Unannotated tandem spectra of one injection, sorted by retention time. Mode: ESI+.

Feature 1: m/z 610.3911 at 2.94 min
peak_list <- data.frame(mz = c(608.3856, 591.3602, 89.0601, 133.0863, 177.1118, 592.3618, 610.3931, 221.1388, 593.3655, 87.0448, 131.0715),
  int = c(100, 45, 33, 31, 13, 13, 7, 4, 3, 3, 2))

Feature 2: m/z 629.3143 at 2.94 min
peak_list <- data.frame(mz = c(629.3141, 627.3207, 315.1581, 427.0150, 89.0604, 315.6564, 613.3268, 468.3625, 626.0621, 407.2275, 187.1443, 321.1498, 111.0541, 352.0720),
  int = c(100, 35, 3, 2, 2, 2, 2, 2, 2, 2, 2, 2, 2, 2))

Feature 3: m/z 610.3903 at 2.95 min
peak_list <- data.frame(mz = c(608.3853, 591.3578, 89.0601, 133.0863, 592.3629, 177.1125, 610.3926, 593.3658, 221.1382),
  int = c(100, 44, 22, 21, 15, 11, 8, 4, 4))

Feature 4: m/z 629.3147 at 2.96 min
peak_list <- data.frame(mz = c(627.3181, 629.3152, 569.3122, 570.3212, 315.1610, 627.2512, 473.2741, 406.9490, 540.2756, 302.0954, 469.1097, 473.1328, 378.1449, 550.6908),
  int = c(100, 94, 8, 4, 3, 3, 3, 3, 3, 2, 2, 2, 2, 2))

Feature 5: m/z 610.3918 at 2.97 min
peak_list <- data.frame(mz = c(608.3853, 591.3588, 133.0858, 89.0604, 592.3621, 177.1135, 610.3920, 593.3694, 221.1371, 178.1157, 134.0901, 90.0635, 87.0445),
  int = c(100, 46, 37, 33, 15, 13, 6, 5, 5, 3, 2, 2, 2))

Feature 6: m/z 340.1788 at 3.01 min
peak_list <- data.frame(mz = c(340.1796, 338.1674, 89.0598, 133.0835, 167.0995, 144.0751, 257.1443, 173.0765, 143.0948, 293.1250, 317.1461, 321.0708, 337.6783, 211.0665),
  int = c(100, 3, 2, 2, 2, 2, 2, 1, 1, 1, 1, 1, 1, 1))

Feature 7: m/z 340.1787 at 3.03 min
peak_list <- data.frame(mz = c(340.1795, 338.1749, 144.0826, 89.0573, 337.6726, 181.0840, 260.1375, 133.0855, 120.0495, 172.0953, 145.0183, 151.0393, 266.1130, 299.0861),
  int = c(100, 3, 3, 2, 1, 1, 1, 1, 1, 1, 1, 1, 1, 1))

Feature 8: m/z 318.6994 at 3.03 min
peak_list <- data.frame(mz = c(89.0601, 133.0862, 177.1117, 102.0688, 155.0984, 124.0798, 80.0544, 146.0948, 175.0964, 199.1264, 190.1253, 221.1369, 87.0423, 133.1305),
  int = c(100, 65, 30, 25, 21, 19, 19, 7, 6, 5, 4, 4, 4, 3))

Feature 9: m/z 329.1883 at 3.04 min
peak_list <- data.frame(mz = c(89.0592, 144.0774, 177.1156, 133.0888, 188.1035, 254.1325, 329.1912, 122.0632, 124.0632, 181.0346, 291.1784, 318.6816, 189.1058, 327.1834),
  int = c(100, 57, 45, 38, 34, 14, 13, 13, 13, 13, 13, 12, 12, 12))

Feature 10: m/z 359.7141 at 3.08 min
peak_list <- data.frame(mz = c(89.0597, 133.0862, 166.0899, 188.1045, 144.0759, 177.1111, 210.1178, 232.1303, 351.1986, 254.1432, 155.0984, 134.0907, 221.1367, 240.1125),
  int = c(100, 50, 42, 41, 36, 29, 26, 22, 19, 15, 13, 11, 11, 10))

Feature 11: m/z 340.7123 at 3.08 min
peak_list <- data.frame(mz = c(133.0862, 89.0597, 177.1120, 124.0818, 155.0990, 146.0939, 102.0688, 80.0544, 221.1401, 199.1259, 111.0742, 107.0722, 131.0716, 164.1069),
  int = c(100, 98, 43, 28, 26, 23, 22, 16, 10, 8, 7, 6, 5, 5))

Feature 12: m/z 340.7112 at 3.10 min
peak_list <- data.frame(mz = c(89.0603, 133.0863, 177.1105, 155.0980, 102.0679, 124.0816, 221.1382, 146.0935, 80.0551, 90.0624, 199.1230, 142.0902, 325.1154, 168.1069),
  int = c(100, 82, 45, 38, 20, 18, 13, 9, 8, 7, 5, 5, 5, 4))

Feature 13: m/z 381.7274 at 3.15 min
peak_list <- data.frame(mz = c(89.0596, 133.0860, 177.1111, 188.1035, 144.0771, 373.2145, 166.0917, 210.1171, 232.1309, 124.0793, 373.7224, 233.0711, 276.1552, 359.1802),
  int = c(100, 61, 56, 54, 36, 35, 33, 31, 22, 21, 14, 9, 9, 8))

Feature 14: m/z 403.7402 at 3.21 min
peak_list <- data.frame(mz = c(89.0597, 166.0898, 133.0858, 395.2263, 188.1034, 232.1297, 177.1116, 144.0777, 210.1170, 384.2345, 221.1428, 207.0513, 384.7369, 80.0542),
  int = c(100, 82, 67, 60, 47, 31, 29, 28, 24, 16, 13, 13, 12, 12))

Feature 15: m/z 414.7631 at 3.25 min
peak_list <- data.frame(mz = c(133.0859, 89.0604, 177.1133, 155.0991, 221.1382, 166.0912, 102.0691, 144.0787, 199.1255, 406.2506, 413.2042, 188.1042, 243.1509, 87.0455),
  int = c(100, 94, 50, 31, 29, 19, 15, 13, 12, 12, 12, 10, 10, 10))

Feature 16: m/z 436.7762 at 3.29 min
peak_list <- data.frame(mz = c(89.0601, 133.0860, 177.1127, 221.1399, 166.0893, 188.1041, 435.2217, 155.0987, 144.0772, 199.1261, 265.1666, 210.1140, 428.2628, 102.0666),
  int = c(100, 94, 70, 43, 28, 23, 21, 16, 15, 13, 13, 11, 9, 9))

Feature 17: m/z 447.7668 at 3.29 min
peak_list <- data.frame(mz = c(89.0601, 133.0861, 439.2548, 177.1139, 188.1046, 166.0903, 144.0769, 428.2648, 439.7565, 210.1161, 254.1414, 221.1398, 232.1295, 436.7789),
  int = c(100, 72, 61, 49, 40, 37, 30, 29, 24, 21, 18, 14, 11, 9))

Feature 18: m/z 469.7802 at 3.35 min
peak_list <- data.frame(mz = c(89.0599, 133.0858, 461.2676, 177.1119, 166.0902, 210.1177, 221.1395, 188.1043, 232.1309, 144.0785, 461.7685, 254.1414, 458.7935, 199.1260),
  int = c(100, 93, 61, 59, 49, 35, 34, 34, 34, 34, 31, 30, 29, 18))

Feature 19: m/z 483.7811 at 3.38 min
peak_list <- data.frame(mz = c(133.0858, 89.0600, 177.1120, 144.0777, 221.1419, 188.1038, 166.0903, 243.1524, 199.1267, 210.1163, 155.0998, 134.0898, 175.0949, 232.1338),
  int = c(100, 95, 47, 28, 24, 23, 20, 14, 13, 13, 12, 10, 8, 8))

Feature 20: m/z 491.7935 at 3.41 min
peak_list <- data.frame(mz = c(133.0862, 89.0596, 177.1127, 221.1386, 483.2745, 193.0497, 155.0999, 483.7827, 144.0771, 480.8017, 232.1304, 254.1383, 188.1037, 210.1168),
  int = c(100, 97, 43, 31, 22, 20, 19, 17, 17, 16, 16, 15, 13, 11))

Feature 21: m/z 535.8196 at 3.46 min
peak_list <- data.frame(mz = c(89.0603, 527.3079, 133.0863, 535.8204, 527.8124, 177.1122, 193.0506, 524.8304, 525.3332, 166.0897, 188.1039, 276.1584, 232.1319, 221.1402),
  int = c(100, 79, 75, 48, 47, 45, 27, 27, 27, 25, 25, 24, 24, 23))

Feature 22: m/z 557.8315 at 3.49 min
peak_list <- data.frame(mz = c(133.0853, 89.0603, 557.8345, 549.3213, 177.1116, 549.8217, 546.8392, 210.1154, 188.1035, 254.1438, 232.1296, 276.1588, 547.3403, 221.1393),
  int = c(100, 80, 77, 62, 46, 31, 26, 20, 19, 19, 18, 17, 17, 14))

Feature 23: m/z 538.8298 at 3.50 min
peak_list <- data.frame(mz = c(133.0862, 89.0601, 177.1133, 221.1385, 199.1251, 155.1004, 265.1642, 102.0669, 243.1538, 146.0957, 131.0700, 124.0821, 80.0552, 166.0900),
  int = c(100, 91, 63, 35, 28, 21, 15, 14, 12, 11, 10, 10, 9, 9))

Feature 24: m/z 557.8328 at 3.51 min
peak_list <- data.frame(mz = c(133.0862, 89.0598, 549.3189, 557.8359, 549.8196, 547.3425, 166.0907, 221.1391, 254.1440, 177.1127, 546.8416, 188.1038, 232.1302, 210.1166),
  int = c(100, 98, 84, 83, 46, 43, 37, 34, 32, 26, 23, 21, 20, 18))

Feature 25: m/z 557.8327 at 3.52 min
peak_list <- data.frame(mz = c(133.0861, 89.0598, 177.1126, 557.8326, 549.3196, 221.1386, 210.1187, 188.1031, 549.8354, 254.1427, 166.0884, 265.1666, 538.8300, 155.1020),
  int = c(100, 79, 66, 51, 45, 25, 22, 21, 19, 14, 14, 13, 13, 13))

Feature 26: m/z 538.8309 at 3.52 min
peak_list <- data.frame(mz = c(89.0592, 133.0862, 177.1115, 155.0990, 199.1269, 221.1397, 146.0951, 134.0894, 243.1508, 265.1657, 168.1078, 117.0889, 124.0803, 87.0428),
  int = c(100, 90, 64, 35, 26, 24, 20, 19, 16, 11, 11, 10, 10, 8))

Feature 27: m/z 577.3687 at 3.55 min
peak_list <- data.frame(mz = c(133.0857, 89.0609, 568.8529, 177.1128, 571.3423, 569.3542, 571.8314, 221.1371, 232.1312, 577.3641, 193.0513, 243.1502, 173.0799, 103.0430),
  int = c(100, 80, 47, 39, 30, 29, 28, 20, 19, 17, 16, 16, 14, 13))

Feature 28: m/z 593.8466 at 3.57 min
peak_list <- data.frame(mz = c(133.0862, 89.0596, 177.1119, 166.0911, 232.1320, 221.1405, 210.1185, 188.1034, 590.8746, 144.0773, 295.6908, 155.1014, 265.1634, 243.1523),
  int = c(100, 74, 48, 23, 17, 15, 15, 11, 10, 9, 8, 8, 8, 8))

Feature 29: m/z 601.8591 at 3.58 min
peak_list <- data.frame(mz = c(601.8597, 133.0873, 89.0599, 593.3484, 590.8636, 177.1128, 593.8519, 144.0782, 188.1029, 591.3758, 594.3414, 276.1571, 254.1432, 166.0904),
  int = c(100, 88, 66, 62, 37, 27, 27, 26, 21, 20, 18, 18, 13, 13))

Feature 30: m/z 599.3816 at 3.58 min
peak_list <- data.frame(mz = c(133.0862, 89.0599, 590.8678, 593.3505, 177.1125, 599.3840, 591.3807, 593.8447, 265.1669, 103.0403, 166.0898, 124.0808, 144.0774, 210.1151),
  int = c(100, 76, 61, 56, 43, 41, 39, 33, 16, 15, 15, 14, 13, 12))

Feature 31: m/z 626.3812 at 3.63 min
peak_list <- data.frame(mz = c(623.0306, 133.0861, 177.1127, 624.0350, 89.0594, 221.1409, 623.8708, 199.1258, 541.0093, 265.1648, 243.1520, 102.0670, 155.1010, 622.0330),
  int = c(100, 33, 28, 24, 23, 11, 8, 8, 7, 6, 6, 5, 5, 5))

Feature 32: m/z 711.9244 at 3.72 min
peak_list <- data.frame(mz = c(133.0860, 89.0602, 711.9225, 709.4440, 177.1114, 700.9302, 709.9370, 703.4214, 701.4322, 210.1224, 201.1132, 701.9431, 221.1424, 276.1557),
  int = c(100, 98, 91, 65, 58, 40, 33, 30, 29, 19, 14, 14, 13, 12))

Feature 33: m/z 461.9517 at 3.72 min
peak_list <- data.frame(mz = c(133.0859, 89.0602, 177.1118, 102.0690, 124.0812, 80.0556, 221.1415, 155.0988, 146.0948, 199.1244, 111.0741, 134.0930, 265.1606, 178.1182),
  int = c(100, 92, 55, 30, 29, 24, 23, 22, 15, 13, 11, 10, 8, 7))

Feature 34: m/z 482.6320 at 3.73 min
peak_list <- data.frame(mz = c(89.0600, 133.0862, 177.1116, 155.1002, 166.0918, 221.1367, 199.1269, 80.0556, 124.0830, 102.0686, 254.1422, 168.1062, 144.0786, 188.1042),
  int = c(100, 88, 52, 27, 26, 23, 19, 19, 18, 17, 14, 14, 13, 12))

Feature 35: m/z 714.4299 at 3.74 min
peak_list <- data.frame(mz = c(133.0872, 89.0608, 712.4266, 711.9215, 177.1130, 199.1232, 117.0910, 243.1555, 221.1109, 704.4266, 155.1031, 131.0741, 80.0543, 327.1812),
  int = c(100, 39, 34, 31, 31, 23, 18, 13, 10, 10, 9, 8, 8, 8))

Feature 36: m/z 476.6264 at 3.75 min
peak_list <- data.frame(mz = c(133.0858, 177.1127, 89.0599, 124.0811, 102.0682, 146.0941, 80.0550, 155.0987, 134.0896, 199.1260, 265.1622, 221.1385, 168.1080, 144.0791),
  int = c(100, 58, 49, 27, 22, 21, 20, 15, 9, 8, 8, 8, 6, 6))

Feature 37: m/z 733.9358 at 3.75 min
peak_list <- data.frame(mz = c(133.0846, 733.9371, 731.9681, 89.0597, 731.4688, 725.9279, 155.0970, 722.9578, 723.9349, 732.2949, 177.0897, 611.2858, 141.0923, 83.0542),
  int = c(100, 94, 90, 41, 36, 26, 21, 21, 21, 21, 19, 18, 18, 18))

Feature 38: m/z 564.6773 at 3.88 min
peak_list <- data.frame(mz = c(133.0862, 177.1125, 89.0599, 124.0808, 221.1389, 155.0998, 199.1242, 102.0680, 87.0453, 168.1085, 243.1580, 80.0550, 178.1160, 146.0942),
  int = c(100, 90, 85, 55, 42, 40, 34, 31, 21, 16, 15, 13, 11, 9))

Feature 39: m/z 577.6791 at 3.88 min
peak_list <- data.frame(mz = c(133.0854, 89.0602, 177.1099, 124.0808, 199.1278, 87.0429, 265.1661, 243.1540, 146.0934, 221.1363, 254.1448, 208.1437, 144.0788, 575.2786),
  int = c(100, 98, 34, 33, 24, 21, 17, 16, 15, 14, 13, 13, 10, 10))

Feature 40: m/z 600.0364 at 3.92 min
peak_list <- data.frame(mz = c(133.0862, 89.0604, 177.1134, 188.1041, 166.0913, 221.1419, 210.1162, 168.1088, 199.1269, 200.1310, 155.0994, 319.1672, 598.2949, 287.1853),
  int = c(100, 76, 68, 33, 28, 28, 20, 20, 17, 16, 14, 13, 13, 12))

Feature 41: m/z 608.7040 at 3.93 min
peak_list <- data.frame(mz = c(133.0862, 89.0583, 303.1687, 177.1116, 180.1010, 221.1387, 124.0806, 87.0460, 102.0672, 243.1528, 155.0995, 199.1245, 166.0908, 304.1729),
  int = c(100, 71, 70, 50, 40, 32, 25, 23, 21, 20, 20, 17, 16, 16))

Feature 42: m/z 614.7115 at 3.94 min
peak_list <- data.frame(mz = c(133.0851, 177.1119, 89.0597, 188.1005, 199.1266, 124.0798, 155.1001, 221.1349, 254.1479, 117.0911, 200.1280, 252.1651, 166.0912, 87.0455),
  int = c(100, 64, 55, 39, 35, 30, 27, 22, 21, 19, 18, 18, 16, 15))

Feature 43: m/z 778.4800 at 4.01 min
peak_list <- data.frame(mz = c(778.4743, 215.1305, 259.1571, 145.0993, 131.0871, 579.2720, 161.1033, 535.3372, 257.1467, 216.1357, 657.4155, 111.0781, 774.9979, 174.0984),
  int = c(100, 57, 53, 20, 17, 17, 16, 16, 16, 15, 14, 13, 13, 12))

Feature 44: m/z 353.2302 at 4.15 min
peak_list <- data.frame(mz = c(353.2276, 333.1530, 329.9801, 304.9962, 261.1852, 124.0814, 335.0381, 253.1483, 267.0662, 293.1422, 351.1781, 304.2217, 175.1167, 145.0907),
  int = c(100, 12, 12, 11, 11, 11, 11, 10, 9, 9, 9, 9, 8, 8))

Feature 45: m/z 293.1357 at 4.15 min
peak_list <- data.frame(mz = c(293.1339, 277.2131, 233.1173, 159.0802, 195.1743, 249.2351, 240.0994, 99.0830, 139.1112, 189.1165, 265.1438, 277.1832, 197.0763, 131.0583),
  int = c(100, 24, 24, 10, 10, 10, 10, 9, 8, 8, 8, 8, 7, 7))

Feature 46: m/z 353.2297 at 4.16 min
peak_list <- data.frame(mz = c(353.2294, 101.0604, 127.0757, 212.1855, 268.0944, 85.0643, 212.0775, 335.2920, 99.1179, 175.1145, 177.1323, 293.1696, 117.0716, 197.0992),
  int = c(100, 8, 7, 7, 7, 6, 6, 6, 6, 6, 6, 6, 5, 5))

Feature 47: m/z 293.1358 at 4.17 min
peak_list <- data.frame(mz = c(293.1341, 233.1125, 155.1445, 123.1154, 165.1288, 275.2125, 125.0854, 99.0803, 234.1165, 237.9022, 263.0424, 93.0684, 238.0248, 151.1140),
  int = c(100, 20, 19, 11, 8, 7, 6, 6, 6, 6, 6, 6, 6, 5))

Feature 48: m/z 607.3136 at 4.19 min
peak_list <- data.frame(mz = c(166.0866, 291.1692, 180.1022, 607.3079, 148.0747, 587.2822, 303.1747, 299.1394, 271.1472, 480.2217, 245.1305, 133.0823, 273.1570, 285.1219),
  int = c(100, 78, 59, 56, 35, 19, 19, 16, 16, 14, 12, 11, 11, 11))

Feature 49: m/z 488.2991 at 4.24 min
peak_list <- data.frame(mz = c(488.2929, 472.3407, 375.2289, 486.3552, 486.2768, 124.0797, 147.0697, 243.1480, 89.0623, 310.1146, 121.0671, 234.1334, 177.1056, 405.1915),
  int = c(100, 18, 14, 11, 10, 9, 9, 9, 9, 8, 8, 8, 7, 7))

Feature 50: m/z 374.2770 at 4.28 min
peak_list <- data.frame(mz = c(355.2700, 356.2636, 374.2754, 247.1689, 211.1472, 187.1476, 107.0846, 115.0403, 121.1027, 145.1064, 245.1559, 319.2368, 339.2328, 235.1673),
  int = c(100, 88, 65, 41, 36, 32, 26, 24, 24, 24, 22, 20, 20, 20))

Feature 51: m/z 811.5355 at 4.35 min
peak_list <- data.frame(mz = c(407.2791, 353.2479, 389.2685, 405.2640, 369.2433, 408.2828, 371.2581, 387.2540, 243.1382, 354.2522, 307.2419, 351.2328, 390.2721, 335.2372),
  int = c(100, 82, 43, 40, 38, 28, 25, 24, 22, 17, 17, 12, 12, 12))

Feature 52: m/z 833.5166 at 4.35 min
peak_list <- data.frame(mz = c(429.2612, 427.2457, 430.2641, 407.2795, 428.2491, 353.2464, 833.5147, 408.2820, 389.2687, 424.3057, 371.2590, 831.5008, 354.2506, 628.3828),
  int = c(100, 75, 25, 21, 21, 13, 10, 8, 8, 6, 6, 6, 4, 4))

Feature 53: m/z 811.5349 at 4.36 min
peak_list <- data.frame(mz = c(407.2793, 353.2477, 389.2680, 371.2578, 405.2639, 408.2825, 369.2417, 354.2505, 243.1374, 387.2534, 307.2422, 390.2723, 335.2387, 372.2618),
  int = c(100, 74, 44, 32, 30, 27, 22, 18, 18, 17, 17, 12, 11, 8))

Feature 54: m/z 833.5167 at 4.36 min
peak_list <- data.frame(mz = c(429.2614, 427.2454, 430.2652, 407.2789, 428.2507, 353.2484, 833.5164, 389.2688, 424.3030, 408.2841, 371.2583, 831.4946, 431.2690, 243.1383),
  int = c(100, 57, 27, 25, 16, 13, 11, 8, 8, 7, 7, 6, 5, 4))

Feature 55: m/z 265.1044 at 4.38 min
peak_list <- data.frame(mz = c(265.1041, 241.1282, 253.1422, 213.0999, 232.1212, 250.1272, 223.1125, 145.1001, 251.1215, 132.0010, 161.0110, 147.1170, 157.0190, 221.1092),
  int = c(100, 18, 9, 7, 7, 6, 5, 4, 4, 4, 4, 4, 3, 3))

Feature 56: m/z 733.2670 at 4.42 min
peak_list <- data.frame(mz = c(733.2697, 382.2341, 138.0630, 505.2890, 105.0703, 281.1439, 133.0874, 387.0414, 254.0700, 175.1214, 330.9874, 667.1561, 709.5831, 448.2106),
  int = c(100, 11, 10, 9, 9, 9, 8, 8, 8, 8, 8, 8, 8, 8))

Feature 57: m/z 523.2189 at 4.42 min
peak_list <- data.frame(mz = c(523.2132, 463.2009, 130.0510, 520.3248, 185.1277, 133.0852, 503.3770, 159.1171, 385.1858, 259.1291, 521.2849, 506.2991, 213.1316, 257.1021),
  int = c(100, 25, 19, 19, 18, 17, 17, 15, 12, 11, 11, 11, 10, 10))

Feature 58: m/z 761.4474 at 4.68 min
peak_list <- data.frame(mz = c(761.4450, 758.3116, 213.1339, 163.1530, 437.1832, 729.4892, 272.1488, 726.0084, 575.2948, 81.0713, 271.1660, 313.2581, 477.3445, 758.5330),
  int = c(100, 10, 10, 10, 9, 9, 9, 8, 8, 8, 8, 8, 8, 8))

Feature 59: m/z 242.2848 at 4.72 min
peak_list <- data.frame(mz = c(242.2816, 195.0129, 223.1783, 240.0912, 182.1506, 184.2073, 79.0537, 201.1628, 95.0873, 225.1531),
  int = c(100, 14, 10, 7, 7, 7, 7, 7, 6, 5))

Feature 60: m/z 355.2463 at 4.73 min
peak_list <- data.frame(mz = c(355.2460, 135.1212, 299.3509, 79.0527, 254.8693, 299.1184, 149.0521, 302.2443, 115.0514, 216.0905, 257.1385, 337.1792, 123.1180, 185.0306),
  int = c(100, 4, 4, 4, 3, 3, 3, 3, 3, 3, 3, 3, 2, 2))

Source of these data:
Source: Homo sapiens
Mass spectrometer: maXis impact HD
Sample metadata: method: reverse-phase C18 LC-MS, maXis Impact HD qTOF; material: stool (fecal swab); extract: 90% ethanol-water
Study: American Gut Phase 1 - Metabolomics
